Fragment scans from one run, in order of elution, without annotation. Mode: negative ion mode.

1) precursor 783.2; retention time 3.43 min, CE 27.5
Mass, relative abundance [%]
719.4, 6
720.4, 2
764.9, 6
765.5, 10
774.2, 100
775.0, 18

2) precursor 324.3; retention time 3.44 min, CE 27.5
Mass, relative abundance [%]
205.1, 93
206.1, 14
231.1, 2
249.2, 27
250.2, 8
262.1, 40
263.2, 5
279.4, 8
280.2, 23
281.2, 4
283.2, 3
284.1, 2
306.1, 100
307.2, 21

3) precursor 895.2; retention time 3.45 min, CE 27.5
Mass, relative abundance [%]
787.4, 2
795.9, 2
834.6, 2
835.5, 3
841.1, 5
847.3, 2
849.9, 12
850.5, 13
856.1, 22
856.9, 4
862.2, 6
864.9, 46
865.5, 45
870.9, 45
871.5, 52
876.8, 6
877.7, 7
880.1, 100
881.0, 8

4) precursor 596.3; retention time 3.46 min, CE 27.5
Mass, relative abundance [%]
566.6, 19
570.5, 7
576.5, 100
580.5, 30
584.5, 2
586.4, 27

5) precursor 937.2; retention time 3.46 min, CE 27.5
Mass, relative abundance [%]
905.9, 100
913.5, 4
918.9, 2

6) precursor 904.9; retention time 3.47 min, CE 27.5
Mass, relative abundance [%]
771.9, 4
772.7, 3
792.9, 4
794.1, 100
795.0, 9
867.0, 4
872.5, 2
873.1, 3
875.9, 3
878.9, 2
881.9, 7
882.8, 3
887.4, 3
890.9, 6

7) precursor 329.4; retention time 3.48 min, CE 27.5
Mass, relative abundance [%]
253.2, 6
254.1, 3
267.2, 5
271.2, 100
272.2, 14
285.2, 4
311.2, 35
312.2, 9

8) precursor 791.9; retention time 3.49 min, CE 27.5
Mass, relative abundance [%]
699.2, 7
705.2, 3
742.0, 6
747.8, 100
748.6, 7
771.5, 3
774.4, 35
778.8, 3
780.0, 74
780.7, 45
781.9, 2

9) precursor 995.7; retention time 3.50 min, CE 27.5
Mass, relative abundance [%]
702.5, 4
732.3, 6
872.6, 2
938.1, 3
941.8, 9
942.8, 4
946.7, 3
947.6, 4
951.5, 5
955.6, 2
964.4, 8
965.2, 8
968.4, 2
969.1, 9
970.0, 7
971.7, 5
973.6, 9
974.4, 4
976.1, 12
976.8, 24
977.8, 100
978.6, 40
979.5, 3
980.4, 3
985.3, 11

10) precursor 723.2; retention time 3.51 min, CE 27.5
Mass, relative abundance [%]
667.0, 3
689.3, 4
692.5, 4
696.9, 6
703.4, 14
707.1, 2
707.8, 100
708.7, 2
710.1, 3
710.9, 4
712.1, 8

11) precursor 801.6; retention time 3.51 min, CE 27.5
Mass, relative abundance [%]
724.2, 3
756.4, 5
757.4, 3
783.6, 10
784.5, 3
792.7, 100
793.5, 11

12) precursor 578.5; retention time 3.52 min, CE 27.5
Mass, relative abundance [%]
473.7, 4
477.9, 9
483.8, 19
484.6, 3
562.4, 11
563.3, 3
566.1, 100
567.3, 5
569.5, 17

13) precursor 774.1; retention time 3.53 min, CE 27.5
Mass, relative abundance [%]
717.1, 4
725.8, 3
754.2, 17
754.8, 4
758.0, 12
758.7, 100
760.7, 3
761.5, 2
762.6, 3
763.2, 6

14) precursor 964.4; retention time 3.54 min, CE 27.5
Mass, relative abundance [%]
708.1, 2
717.0, 9
926.3, 2
937.8, 6
938.4, 13
943.2, 9
944.0, 100
946.7, 4
949.8, 51
952.6, 15

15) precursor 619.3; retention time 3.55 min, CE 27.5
Mass, relative abundance [%]
478.1, 5
478.9, 2
483.8, 11
581.7, 3
603.3, 24
606.7, 100
608.2, 2
610.1, 15

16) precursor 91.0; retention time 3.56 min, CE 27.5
Mass, relative abundance [%]
58.9, 5
70.9, 8
89.0, 3
91.0, 100

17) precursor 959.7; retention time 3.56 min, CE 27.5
Mass, relative abundance [%]
689.4, 6
848.6, 7
863.2, 8
898.8, 6
904.6, 19
905.4, 17
914.7, 24
915.7, 8
919.2, 15
919.8, 24
920.4, 17
926.7, 15
927.5, 8
928.5, 44
929.3, 30
932.6, 8
933.5, 8
935.8, 32
936.7, 27
937.9, 49
938.6, 20
940.5, 6
941.8, 100
942.7, 66
944.1, 16
945.0, 11
947.1, 15
947.8, 10

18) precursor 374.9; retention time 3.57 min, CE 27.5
Mass, relative abundance [%]
243.1, 100
315.1, 2
332.1, 19

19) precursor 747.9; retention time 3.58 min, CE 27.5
Mass, relative abundance [%]
395.2, 3
516.6, 4
517.3, 2
667.1, 5
668.4, 3
689.1, 15
689.9, 4
692.4, 11
699.0, 4
703.6, 100
708.4, 4
709.7, 14
710.6, 10
714.5, 86
715.2, 4
717.0, 4
728.0, 5
732.0, 4
732.6, 61
736.7, 23

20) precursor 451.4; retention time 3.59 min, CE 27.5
Mass, relative abundance [%]
225.1, 100
226.1, 13
309.1, 2
333.3, 3
351.2, 4
367.3, 16
368.4, 2
433.4, 51
434.3, 14

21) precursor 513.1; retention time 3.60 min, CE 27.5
Mass, relative abundance [%]
450.8, 8
451.5, 100
468.3, 4
469.3, 4
494.2, 2
495.3, 5
496.1, 2

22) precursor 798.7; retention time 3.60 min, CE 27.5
Mass, relative abundance [%]
525.9, 3
680.2, 3
750.2, 4
754.3, 52
755.1, 8
756.6, 3
760.9, 8
761.6, 7
765.2, 100
766.0, 16
767.1, 7
775.6, 17
776.5, 5
778.7, 4
781.6, 2
783.3, 31
785.0, 2
787.4, 13
788.1, 8

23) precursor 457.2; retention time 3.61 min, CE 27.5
Mass, relative abundance [%]
311.1, 5
312.1, 2
313.2, 16
314.3, 2
343.1, 18
344.3, 5
345.2, 91
346.2, 19
375.1, 49
376.3, 15
377.2, 100
378.3, 25

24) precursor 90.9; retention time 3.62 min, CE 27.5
Mass, relative abundance [%]
59.0, 5
70.9, 9
88.9, 5
91.0, 100

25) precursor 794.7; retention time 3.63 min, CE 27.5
Mass, relative abundance [%]
375.1, 2
657.3, 3
717.2, 4
726.2, 3
742.4, 7
743.5, 5
771.4, 2
776.3, 9
777.1, 12
785.4, 100
786.2, 90

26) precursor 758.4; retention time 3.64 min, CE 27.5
Mass, relative abundance [%]
636.4, 6
679.4, 6
684.7, 4
689.2, 10
695.3, 4
704.3, 6
711.6, 11
713.7, 11
714.4, 5
716.3, 4
717.8, 48
721.6, 17
724.5, 5
727.7, 57
728.3, 6
731.6, 15
732.5, 12
733.9, 25
734.5, 8
736.3, 41
737.6, 46
738.5, 22
742.4, 97
743.6, 40
744.4, 14
746.2, 12
748.2, 100
749.0, 13

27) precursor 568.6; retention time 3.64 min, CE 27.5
Mass, relative abundance [%]
366.8, 3
550.0, 2
552.9, 5
557.6, 100

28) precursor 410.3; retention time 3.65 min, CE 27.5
Mass, relative abundance [%]
127.9, 27
129.0, 3
146.0, 4
154.0, 3
219.2, 11
220.2, 3
263.1, 58
264.1, 11
281.2, 53
282.3, 6
329.0, 3
331.3, 15
348.2, 3
366.3, 6
367.1, 4
374.4, 3
392.2, 100
393.2, 29

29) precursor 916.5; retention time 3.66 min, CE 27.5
Mass, relative abundance [%]
897.7, 7
898.7, 3
906.7, 100
907.6, 13
908.3, 6

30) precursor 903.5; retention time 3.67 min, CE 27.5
Mass, relative abundance [%]
340.1, 11
397.2, 15
448.1, 11
454.3, 10
470.2, 9
471.1, 12
505.3, 19
506.2, 9
510.3, 6
511.3, 10
562.4, 32
567.4, 14
584.4, 12
619.3, 46
620.3, 12
641.4, 14
642.4, 14
676.2, 12
732.4, 31
733.5, 14
738.3, 9
754.4, 42
755.3, 14
789.4, 21
790.6, 11
847.5, 7
885.4, 100
886.3, 34

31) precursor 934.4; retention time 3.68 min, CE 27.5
Mass, relative abundance [%]
480.5, 2
591.3, 8
646.2, 9
673.7, 3
674.5, 6
681.6, 45
682.6, 7
700.6, 3
701.4, 8
709.9, 100
710.5, 51
711.1, 17
712.0, 2
758.6, 7
759.4, 3
767.4, 7
768.1, 5
823.7, 2
831.4, 2
833.7, 7
834.7, 3
856.1, 4
865.4, 5
902.9, 8
912.5, 3
915.9, 3
924.7, 36
925.7, 7

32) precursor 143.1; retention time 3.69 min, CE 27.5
Mass, relative abundance [%]
98.0, 1
99.1, 1
125.1, 1
143.0, 100

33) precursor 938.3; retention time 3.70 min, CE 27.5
Mass, relative abundance [%]
461.3, 8
575.2, 12
605.3, 38
606.3, 12
617.4, 9
635.2, 100
636.3, 23
755.1, 9
838.2, 16
839.6, 14
892.6, 11
893.7, 36
894.6, 19
898.3, 54
899.1, 9
905.6, 15
906.6, 48
907.6, 54
914.2, 34
915.0, 15
916.3, 80
917.0, 16
919.8, 34
920.7, 67
922.7, 19
923.5, 16
924.6, 24
928.5, 23

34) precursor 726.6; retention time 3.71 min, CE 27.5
Mass, relative abundance [%]
477.7, 3
483.8, 4
674.1, 6
674.9, 2
696.0, 19
696.8, 5
700.1, 8
700.9, 3
702.3, 4
706.8, 22
708.0, 8
709.8, 2
711.2, 100
713.4, 4
714.6, 3
715.8, 5
716.9, 2

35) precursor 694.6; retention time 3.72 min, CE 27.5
Mass, relative abundance [%]
672.4, 5
673.0, 4
678.8, 2
683.4, 100

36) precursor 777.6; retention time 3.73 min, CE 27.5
Mass, relative abundance [%]
717.0, 9
717.8, 2
726.1, 13
732.4, 2
753.6, 3
757.6, 15
761.1, 6
762.0, 100
763.0, 2
764.3, 7
765.4, 2
766.4, 5

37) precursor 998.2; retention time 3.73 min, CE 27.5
Mass, relative abundance [%]
648.4, 6
710.1, 13
719.4, 17
720.5, 7
736.6, 6
738.8, 8
745.4, 26
746.2, 35
765.0, 18
766.0, 5
773.3, 12
774.0, 100
774.7, 99
822.4, 11
823.3, 8
831.8, 15
864.9, 6
887.9, 6
897.4, 6
898.2, 11
904.8, 4
960.3, 6
966.9, 6
979.6, 10
980.6, 7
988.4, 13
989.0, 14
989.9, 5

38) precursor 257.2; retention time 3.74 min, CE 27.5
Mass, relative abundance [%]
195.2, 50
196.2, 6
239.2, 100
240.2, 13

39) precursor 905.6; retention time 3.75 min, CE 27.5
Mass, relative abundance [%]
591.3, 7
645.9, 13
646.9, 4
668.0, 3
672.6, 2
674.6, 11
681.6, 55
682.4, 12
700.5, 3
701.4, 3
709.0, 8
710.1, 100
711.0, 12
758.6, 8
767.3, 3
767.9, 3
768.5, 2
794.6, 7
805.0, 9
805.8, 5
812.1, 4
836.9, 3
870.5, 2
887.5, 2
888.7, 5
896.2, 18

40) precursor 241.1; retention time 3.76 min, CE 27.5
Mass, relative abundance [%]
197.2, 4
198.1, 100
199.1, 13
225.0, 2
241.1, 4

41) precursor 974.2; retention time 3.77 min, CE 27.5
Mass, relative abundance [%]
714.4, 10
715.1, 21
728.2, 9
729.5, 5
741.1, 6
742.0, 3
742.9, 10
743.6, 7
750.1, 88
751.1, 15
769.2, 9
770.1, 4
777.9, 19
778.7, 100
779.6, 21
827.1, 6
836.2, 15
837.3, 7
845.4, 3
873.8, 22
874.6, 6
880.6, 7
896.0, 8
896.7, 7
942.6, 7
955.7, 8
964.3, 6
965.2, 9

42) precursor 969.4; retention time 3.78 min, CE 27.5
Mass, relative abundance [%]
648.3, 6
710.1, 27
710.9, 9
719.3, 13
720.3, 8
729.8, 3
731.5, 4
736.6, 13
737.9, 7
738.6, 20
745.6, 100
746.7, 21
765.5, 11
773.8, 87
774.6, 63
822.6, 4
823.4, 7
831.6, 11
869.3, 17
870.0, 3
876.4, 7
904.5, 4
938.6, 5
939.3, 4
947.5, 3
951.3, 18
953.3, 5
960.2, 10

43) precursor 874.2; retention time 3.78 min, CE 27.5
Mass, relative abundance [%]
468.4, 8
613.3, 8
620.2, 29
640.1, 10
648.3, 31
649.1, 100
650.2, 8
677.5, 5
706.5, 21
735.0, 7
738.8, 6
741.4, 13
772.7, 14
773.9, 7
781.8, 6
794.4, 5
826.3, 5
828.4, 5
830.5, 5
836.7, 17
841.2, 10
842.3, 6
851.5, 17
852.1, 20
854.3, 8
858.6, 20
863.4, 81
864.1, 37

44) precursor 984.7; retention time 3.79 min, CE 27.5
Mass, relative abundance [%]
657.5, 6
679.5, 9
725.7, 22
726.5, 4
728.4, 7
729.4, 7
746.9, 10
747.8, 5
748.5, 5
750.4, 13
751.5, 10
752.7, 4
754.1, 23
760.9, 63
761.6, 72
780.5, 7
789.2, 100
790.1, 93
791.1, 8
837.8, 7
838.5, 5
847.2, 43
848.2, 5
884.7, 16
885.4, 7
920.3, 4
953.9, 6
975.7, 6

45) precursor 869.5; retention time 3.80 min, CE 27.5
Mass, relative abundance [%]
522.4, 3
528.4, 2
618.5, 4
659.5, 5
694.4, 4
738.4, 100
739.4, 36

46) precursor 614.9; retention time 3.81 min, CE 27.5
Mass, relative abundance [%]
423.5, 7
487.3, 3
570.3, 10
571.0, 4
577.1, 10
581.7, 100
595.1, 5
598.4, 3
599.4, 67
601.4, 10
603.7, 19

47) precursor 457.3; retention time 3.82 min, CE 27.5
Mass, relative abundance [%]
299.2, 2
311.0, 8
313.2, 21
314.2, 4
343.2, 22
344.5, 12
345.2, 98
346.3, 18
360.3, 3
375.2, 64
376.2, 16
377.2, 100
378.3, 21

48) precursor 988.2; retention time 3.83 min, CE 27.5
Mass, relative abundance [%]
728.6, 24
729.5, 8
755.2, 5
756.4, 15
757.3, 18
764.1, 85
765.0, 20
783.3, 5
784.2, 5
791.5, 7
792.7, 100
793.6, 22
841.2, 12
850.4, 13
851.1, 7
887.8, 21
888.5, 9
894.6, 5
910.4, 6
923.3, 5
943.4, 4
956.7, 4
957.5, 3
963.0, 3
969.8, 10
970.7, 4
978.4, 8
979.3, 4

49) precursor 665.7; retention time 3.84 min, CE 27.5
Mass, relative abundance [%]
487.4, 5
600.2, 2
606.1, 2
627.9, 10
632.5, 100
633.5, 3
634.9, 2
652.2, 10
653.6, 2

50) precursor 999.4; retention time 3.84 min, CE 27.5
Mass, relative abundance [%]
499.2, 10
739.6, 19
740.7, 10
762.3, 5
767.9, 16
768.6, 10
775.2, 70
776.1, 30
778.6, 13
779.6, 7
792.5, 23
803.3, 100
804.2, 67
841.4, 9
852.0, 6
861.2, 46
862.3, 10
885.0, 5
887.4, 7
898.7, 14
905.3, 24
968.8, 10
969.4, 29
970.3, 5
978.0, 88
978.6, 76
980.7, 8
989.5, 8

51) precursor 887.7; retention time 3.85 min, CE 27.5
Mass, relative abundance [%]
457.2, 9
472.4, 11
481.4, 15
487.5, 30
496.3, 17
770.6, 9
795.1, 15
795.9, 9
800.5, 15
801.4, 18
813.5, 8
825.8, 47
826.8, 17
832.9, 12
833.7, 20
837.2, 9
838.1, 9
843.2, 100
843.9, 100
849.6, 15
856.8, 9
860.4, 11
864.3, 15
865.3, 30
866.0, 19
869.7, 96
870.5, 9
875.8, 89

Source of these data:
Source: Rattus norvegicus
MS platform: Thermo Q Exactive Orbitrap
Study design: Study of cerebral metabolite pools in rat brain after acute cocaine injection and after withdrawal following repeated cocaine, compared with controls.
Method: negative mode, reversed phase C18-PFP
Material: brain tissue
Run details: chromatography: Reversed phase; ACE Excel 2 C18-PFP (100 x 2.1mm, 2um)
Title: Cocaine administration and withdrawal
Accession: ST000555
